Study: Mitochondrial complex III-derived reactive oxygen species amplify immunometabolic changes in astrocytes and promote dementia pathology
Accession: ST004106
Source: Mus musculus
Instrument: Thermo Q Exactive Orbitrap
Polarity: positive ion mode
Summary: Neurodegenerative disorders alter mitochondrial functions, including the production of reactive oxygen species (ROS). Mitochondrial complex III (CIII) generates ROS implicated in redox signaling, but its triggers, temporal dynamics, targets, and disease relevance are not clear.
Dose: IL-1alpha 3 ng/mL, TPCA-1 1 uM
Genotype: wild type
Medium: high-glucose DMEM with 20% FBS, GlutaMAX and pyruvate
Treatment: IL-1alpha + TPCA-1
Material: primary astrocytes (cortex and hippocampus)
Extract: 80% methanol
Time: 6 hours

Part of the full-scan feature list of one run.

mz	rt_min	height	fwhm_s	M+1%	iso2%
84.619	1.82	2.4e5	11	-	-
151.098	1.82	2.2e5	12	-	-
904.588	1.82	2.2e5	15	53	-
812.545	1.82	2.1e5	13	-	-
115.086	1.82	1.9e5	26	-	-
217.119	1.82	1.8e5	10	-	-
742.536	1.82	1.8e5	13	43	-
127.086	1.82	1.7e5	18	-	-
126.066	1.82	1.7e5	27	-	-
170.092	1.82	1.6e5	6	-	-
840.572	1.82	1.6e5	15	43	-
193.108	1.82	1.6e5	5	-	-
820.617	1.82	1.6e5	12	64	-
178.108	1.82	1.5e5	5	-	-
175.098	1.82	1.4e5	12	-	-
139.098	1.82	1.4e5	11	-	-
813.681	1.82	1.3e5	13	-	-
181.108	1.82	1.3e5	22	-	-
164.093	1.82	1.2e5	12	-	-
128.082	1.82	1.1e5	13	-	-
150.102	1.82	1.1e5	13	-	-
209.103	1.82	1.1e5	12	-	-
190.108	1.82	1.1e5	27	-	-
692.521	1.82	1.1e5	13	-	-
138.102	1.82	1.1e5	11	-	-
220.119	1.82	1.1e5	22	-	-
142.097	1.82	1.1e5	7	-	-
155.092	1.82	1.1e5	12	-	-
157.097	1.82	1.1e5	16	-	-
184.108	1.82	1.0e5	12	-	-
194.103	1.82	1.0e5	10	-	-
866.635	1.82	1.0e5	13	-	-
189.113	1.82	1.0e5	15	-	-
153.077	1.82	1.0e5	13	-	-
822.634	1.82	1.0e5	10	52	-
818.566	1.82	9.8e4	8	65	-
862.627	1.82	9.8e4	10	-	-
161.082	1.82	9.6e4	11	-	-
130.097	1.82	9.6e4	11	-	-
164.082	1.82	9.1e4	28	-	-
191.092	1.82	9.0e4	13	-	-
762.504	1.82	8.9e4	8	-	-
828.550	1.82	8.7e4	12	-	-
625.518	1.82	8.6e4	10	-	-
818.637	1.82	8.6e4	17	-	-
81.617	1.82	8.5e4	10	-	-
570.456	1.82	8.2e4	11	-	-
208.119	1.82	8.1e4	19	-	-
354.336	1.82	7.7e4	13	-	-
627.533	1.82	7.6e4	16	-	-
448.362	1.82	7.3e4	13	-	-
680.521	1.82	6.8e4	11	-	-
512.415	1.82	6.8e4	6	-	-
141.102	1.82	6.1e4	16	-	-
800.613	1.82	6.0e4	6	-	-
87.510	1.82	5.8e4	7	-	-
81.616	1.82	3.7e4	8	-	-
740.521	1.84	2.7e5	12	61	-
432.237	1.84	1.8e5	17	-	-
184.073	1.84	1.2e5	16	-	-
148.087	1.84	1.0e5	28	-	-
182.092	1.84	9.7e4	21	-	-
155.081	1.84	9.5e4	32	-	-
839.561	1.84	9.5e4	16	-	-
115.123	1.84	9.4e4	42	-	-
876.558	1.84	8.2e4	13	-	-
177.113	1.84	7.0e4	13	-	-
811.666	1.84	6.1e4	12	-	-
78.173	1.84	5.5e4	6	-	-
742.570	1.84	4.7e4	11	-	-
185.291	1.84	4.0e4	10	-	-
473.264	1.86	1.4e5	17	-	-
678.505	1.86	1.3e5	15	46	-
75.100	1.86	4.7e4	10	-	-
171.076	1.86	4.4e4	79	-	-
729.589	1.88	2.9e5	16	44	-
731.605	1.88	2.4e5	17	-	-
460.269	1.88	9.7e4	16	-	-
813.547	1.88	9.4e4	17	75	-
486.345	1.88	8.8e4	15	-	-
442.315	1.88	7.4e4	17	-	-
486.305	1.88	7.2e4	10	-	-
442.337	1.88	7.0e4	15	-	-
326.305	1.88	7.0e4	11	-	-
84.057	1.88	6.7e4	15	-	-
445.245	1.88	5.6e4	17	-	-
840.620	1.88	5.3e4	17	-	-
814.685	1.88	4.9e4	13	-	-
717.589	1.88	4.5e4	11	-	-
887.561	1.88	4.3e4	15	-	-
76.039	1.88	3.8e4	216	-	-
341.195	1.90	3.9e5	16	-	-
397.258	1.90	3.2e5	15	23	-
675.542	1.90	2.7e5	16	42	-
267.122	1.90	2.1e5	17	-	-
689.558	1.90	1.9e5	15	38	-
415.211	1.90	1.9e5	17	24	-
285.133	1.90	1.6e5	18	-	-
387.192	1.90	9.9e4	15	-	-
330.245	1.90	7.5e4	15	-	-
810.525	1.90	7.1e4	16	-	-
673.527	1.90	5.5e4	8	-	-
124.076	1.90	4.3e4	8	-	-
868.649	1.90	4.2e4	13	-	-
152.070	1.90	4.0e4	10	-	-
867.639	1.90	3.4e4	11	-	-
323.184	1.92	7.9e4	11	-	-
485.357	1.92	6.6e4	16	-	-
185.165	1.92	4.3e4	299	-	-
243.182	1.94	1.1e5	12	30	-
230.175	1.94	8.2e4	12	-	-
566.301	1.94	4.9e4	11	-	-
356.261	1.94	4.2e4	10	-	-
136.076	1.94	3.4e4	10	-	-
384.295	1.96	1.8e5	13	20	-
309.159	1.96	1.4e5	10	-	-
342.199	1.96	7.1e4	15	-	-
367.268	1.96	5.2e4	10	-	-
213.148	1.96	5.1e4	13	-	-
195.138	1.96	4.3e4	7	-	-
199.180	2.00	1.2e5	49	-	-
228.195	2.00	1.1e5	24	-	-
725.556	2.00	6.7e4	21	-	-
83.058	2.00	5.7e4	34	-	-
358.222	2.00	5.1e4	22	-	-
309.226	2.02	2.6e5	11	15	-
326.253	2.02	1.7e5	11	-	-
291.180	2.02	9.5e4	10	-	-
172.169	2.02	9.3e4	11	-	-
297.084	2.02	5.4e4	10	-	-
536.406	2.02	4.7e4	13	-	-
556.302	2.02	3.4e4	10	-	-
428.373	2.04	2.1e5	22	-	-
572.370	2.04	1.4e5	22	-	-
530.287	2.04	9.8e4	23	-	-
288.253	2.04	9.1e4	18	-	-
450.358	2.04	5.4e4	20	-	-
554.287	2.04	5.2e4	18	-	-
454.388	2.04	4.6e4	19	-	-
336.237	2.04	3.9e4	7	-	-
558.318	2.04	3.3e4	9	-	-
97.076	2.06	3.1e5	7	-	-
152.082	2.06	1.9e5	29	-	-
110.071	2.06	1.9e5	7	-	-
131.081	2.06	1.4e5	6	-	-
149.082	2.06	1.3e5	27	-	-
167.092	2.06	1.0e5	11	-	-
207.159	2.06	7.9e4	12	-	-
195.087	2.06	7.4e4	33	-	-
117.066	2.06	7.0e4	33	-	-
134.071	2.06	7.0e4	26	-	-
538.386	2.06	5.3e4	21	-	-
112.050	2.06	5.0e4	81	-	-
141.102	2.06	4.4e4	9	-	-
308.206	2.06	4.1e4	10	-	-
108.055	2.06	3.9e4	83	-	-
140.082	2.08	4.4e5	27	-	-
122.071	2.08	4.3e5	44	-	-
137.082	2.08	3.9e5	7	-	-
251.185	2.08	3.2e5	11	13	-
85.076	2.08	2.4e5	6	-	-
163.098	2.08	1.9e5	27	-	-
145.097	2.08	1.8e5	6	-	-
138.066	2.08	1.5e5	27	-	-
219.098	2.08	1.3e5	11	-	-
202.108	2.08	1.0e5	27	-	-
141.077	2.08	1.0e5	9	-	-
205.108	2.08	1.0e5	32	-	-
139.086	2.08	1.0e5	121	-	-
206.103	2.08	9.5e4	24	-	-
123.066	2.08	9.2e4	27	-	-
165.077	2.08	9.2e4	33	-	-
176.093	2.08	7.7e4	28	-	-
135.066	2.08	6.9e4	122	-	-
232.119	2.08	6.9e4	35	-	-
218.103	2.08	6.7e4	23	-	-
223.118	2.08	6.2e4	18	-	-
142.061	2.08	5.8e4	23	-	-
696.436	2.08	5.6e4	18	-	-
360.362	2.08	5.3e4	22	-	-
109.076	2.08	5.0e4	160	-	-
218.154	2.08	4.9e4	12	-	-
89.071	2.08	4.5e4	7	-	-
508.303	2.08	3.7e4	11	-	-
653.413	2.08	3.5e4	14	-	-
552.401	2.08	3.5e4	17	-	-
313.237	2.08	3.4e4	10	-	-
508.376	2.10	2.5e5	23	29	-
185.114	2.10	7.0e4	10	-	-
89.060	2.10	6.2e4	25	-	-
573.373	2.10	5.5e4	17	-	-
181.162	2.10	4.7e4	35	-	-
368.351	2.10	4.1e4	19	-	-
164.136	2.12	3.5e5	40	-	-
230.211	2.12	1.4e5	14	-	-
288.289	2.12	1.2e5	28	-	-
550.386	2.12	8.8e4	21	41	-
330.263	2.12	6.4e4	15	-	-
379.248	2.12	5.0e4	18	-	-
285.094	2.12	5.0e4	14	-	-
153.066	2.12	4.5e4	72	-	-
507.363	2.12	4.3e4	16	-	-
127.112	2.12	3.5e4	16	-	-
546.354	2.14	3.7e5	22	39	-
564.358	2.14	3.0e5	16	27	-
448.341	2.14	2.2e5	21	28	-
570.354	2.14	2.0e5	20	31	-
608.384	2.14	1.7e5	19	32	-
568.339	2.14	1.4e5	21	45	-
481.348	2.14	9.1e4	22	-	-
446.325	2.14	8.3e4	20	-	-
429.376	2.14	7.1e4	23	-	-
566.321	2.14	4.8e4	18	-	-
536.370	2.14	4.2e4	20	-	-
520.336	2.16	3.8e5	19	28	-
424.341	2.16	1.5e5	19	30	-
494.360	2.16	1.4e5	24	33	-
652.410	2.16	1.1e5	20	-	-
143.118	2.16	5.2e4	42	-	-
436.354	2.16	4.3e4	21	-	-
422.326	2.16	3.9e4	15	-	-
154.061	2.16	3.8e4	47	-	-
548.372	2.16	3.6e4	17	-	-
158.117	2.16	3.4e4	63	-	-
465.316	2.16	3.4e4	22	-	-
332.330	2.19	4.2e5	25	23	-
170.128	2.19	9.3e4	35	-	-
216.195	2.19	7.7e4	14	-	-
412.341	2.19	7.6e4	17	-	-
528.308	2.19	5.0e4	18	-	-
85.040	2.19	4.9e4	33	-	-
318.300	2.19	4.5e4	16	-	-
476.306	2.21	3.6e5	15	23	-
506.360	2.21	1.2e5	23	-	-
434.339	2.21	1.0e5	19	-	-
526.292	2.21	8.0e4	21	-	-
231.124	2.21	5.8e4	53	-	-
414.357	2.21	5.6e4	25	-	-
172.133	2.21	4.1e4	19	-	-
302.232	2.21	3.8e4	10	-	-
228.232	2.21	3.4e4	77	-	-
480.344	2.23	3.4e5	21	-	-
432.280	2.23	3.4e5	14	22	-
510.355	2.23	2.8e5	21	37	-
466.329	2.23	2.4e5	23	28	-
508.339	2.23	1.3e5	21	31	-
464.313	2.23	1.3e5	24	-	-
246.152	2.23	4.8e4	11	-	-
340.320	2.23	4.2e4	23	-	-
193.143	2.25	2.1e5	11	-	-
534.295	2.25	6.0e4	15	-	-
210.170	2.25	5.2e4	9	-	-
140.107	2.25	4.4e4	80	-	-
297.242	2.25	4.0e4	11	-	-
146.117	2.25	3.6e4	58	-	-
342.336	2.25	3.5e4	20	-	-
464.336	2.25	3.4e4	9	-	-
388.253	2.27	3.9e5	10	13	-
372.310	2.27	3.9e5	18	25	-
518.321	2.27	3.8e5	21	31	-
274.273	2.27	2.0e5	20	27	-
394.294	2.27	1.5e5	18	25	-
396.310	2.27	1.1e5	18	-	-
386.326	2.27	8.6e4	20	-	-
218.128	2.27	6.7e4	13	-	-
452.313	2.27	4.4e4	24	-	-
530.322	2.27	4.3e4	19	-	-
480.308	2.29	1.2e5	22	27	-
369.079	2.29	1.1e5	11	-	-
372.346	2.29	9.3e4	27	-	-
442.352	2.29	8.5e4	20	37	-
230.247	2.29	6.3e4	14	-	-
516.305	2.29	4.8e4	16	-	-
203.139	2.29	4.7e4	10	-	-
371.299	2.29	4.4e4	18	-	-
116.107	2.29	4.3e4	31	-	-
290.268	2.29	3.8e4	16	-	-
496.377	2.29	3.6e4	21	-	-
504.306	2.29	3.4e4	19	-	-
344.227	2.31	3.0e5	11	13	-
438.297	2.31	1.7e5	20	26	-
502.292	2.31	1.5e5	23	26	-
282.279	2.31	8.9e4	27	-	-
84.057	2.31	6.0e4	64	-	-
298.273	2.31	5.8e4	26	-	-
482.324	2.33	2.8e5	23	27	-
482.360	2.33	1.1e5	19	-	-
205.097	2.33	5.5e4	13	-	-
169.133	2.33	3.9e4	43	-	-
438.320	2.33	3.7e4	23	-	-
327.201	2.33	3.6e4	6	-	-
300.289	2.35	2.9e5	25	21	-
90.091	2.35	4.8e4	75	-	-
135.101	2.35	3.6e4	11	-	-
370.294	2.37	2.1e5	19	-	-
304.299	2.37	1.7e5	28	26	-
368.279	2.37	4.5e4	18	-	-
300.201	2.40	2.4e5	10	15	-
283.174	2.40	1.1e5	10	-	-
246.242	2.40	6.0e4	19	-	-
468.308	2.42	2.7e5	20	24	-
416.336	2.42	6.0e4	18	-	-
318.279	2.44	3.5e4	22	-	-
209.138	2.44	3.4e4	9	-	-
284.331	2.44	3.4e4	27	-	-
344.279	2.46	9.5e4	18	23	-
454.292	2.46	8.2e4	24	-	-
414.321	2.46	6.2e4	22	-	-
179.128	2.46	4.5e4	15	-	-
279.091	2.46	3.6e4	12	-	-
272.131	2.48	9.4e4	13	-	-
239.148	2.50	2.1e5	12	11	-
256.175	2.50	1.6e5	10	-	-
272.258	2.50	4.1e4	36	-	-
348.325	2.50	4.0e4	31	-	-
342.263	2.50	3.4e4	16	-	-
100.076	2.55	3.7e5	20	5	-
280.054	2.55	1.6e5	19	17	-
192.159	2.55	4.4e4	14	-	-
331.204	2.57	1.7e5	14	17	-
263.028	2.57	1.6e5	17	15	-
100.112	2.61	7.1e4	39	-	-
517.330	2.63	2.0e5	20	25	-
464.282	2.63	7.2e4	20	-	-
217.104	2.63	6.6e4	9	-	-
522.286	2.63	4.8e4	21	-	-
388.305	2.63	4.5e4	22	-	-
174.149	2.63	4.0e4	16	-	-
316.248	2.63	3.6e4	14	-	-
526.313	2.63	3.4e4	30	-	-
212.149	2.65	8.9e4	10	-	-
500.303	2.65	6.8e4	21	31	-
142.097	2.65	4.2e4	34	-	-
197.103	2.65	3.9e4	25	-	-
482.293	2.65	3.8e4	20	-	-
221.103	2.65	3.8e4	23	-	-
196.108	2.65	3.8e4	53	-	-
98.071	2.68	3.1e5	38	-	-
137.082	2.68	2.3e5	14	-	-
112.087	2.68	2.3e5	8	-	-
175.098	2.68	9.7e4	35	-	-
193.108	2.68	9.0e4	12	-	-
130.097	2.68	5.5e4	10	-	-
176.093	2.68	5.3e4	10	-	-
240.180	2.68	5.3e4	9	-	-
187.097	2.68	3.5e4	47	-	-
234.134	2.68	3.4e4	13	-	-
244.119	2.68	3.4e4	44	-	-
524.298	2.72	3.9e4	29	-	-
386.289	2.74	7.5e4	20	-	-
172.096	2.74	7.0e4	13	-	-
138.091	2.74	5.2e4	25	-	-
281.294	2.74	4.7e4	27	-	-
239.079	2.74	4.4e4	9	-	-
104.107	2.76	1.9e5	59	-	-
302.305	2.79	3.5e4	34	-	-
190.143	2.81	7.8e4	11	-	-
86.023	2.81	4.0e4	59	-	-
353.047	2.83	8.1e4	12	-	-
320.294	2.85	1.6e5	21	24	-
134.081	2.85	4.1e4	7	-	-
226.180	2.90	3.8e5	5	12	-
168.123	2.90	1.9e5	7	-	-
288.216	2.90	1.2e5	7	-	-
266.172	2.90	1.1e5	5	-	-
173.078	2.90	1.1e5	7	-	-
302.243	2.90	9.5e4	5	-	-
360.274	2.90	7.7e4	11	-	-
358.258	2.90	5.9e4	8	-	-
267.145	2.90	3.9e4	12	-	-
414.299	2.92	4.5e4	12	-	-
450.320	2.94	1.2e5	12	31	-
432.310	2.94	8.9e4	12	26	-
467.347	2.94	5.9e4	12	30	-
286.201	2.94	5.2e4	8	-	-
126.102	2.94	4.8e4	8	-	-
472.302	2.94	3.7e4	12	-	-
158.092	2.94	3.5e4	28	-	-
183.124	2.94	3.4e4	36	-	-
217.119	2.96	1.4e5	7	-	-
129.102	2.96	1.2e5	40	-	-
220.119	2.96	7.6e4	8	-	-
208.119	2.96	7.0e4	7	-	-
178.108	2.96	6.8e4	5	-	-
194.103	2.96	6.8e4	7	-	-
155.092	2.96	5.9e4	8	-	-
274.201	2.96	5.9e4	10	-	-
184.108	2.96	5.4e4	29	-	-
161.082	2.96	5.4e4	34	-	-
169.108	2.96	4.9e4	8	-	-
224.087	2.96	4.8e4	43	-	-
168.113	2.96	4.6e4	15	-	-
233.114	2.96	4.0e4	8	-	-
116.082	2.96	4.0e4	28	-	-
259.130	2.96	3.9e4	8	-	-
231.135	2.96	3.9e4	24	-	-
203.103	2.96	3.8e4	26	-	-
218.103	2.96	3.8e4	13	-	-
153.077	2.96	3.7e4	49	-	-
166.108	2.96	3.5e4	8	-	-
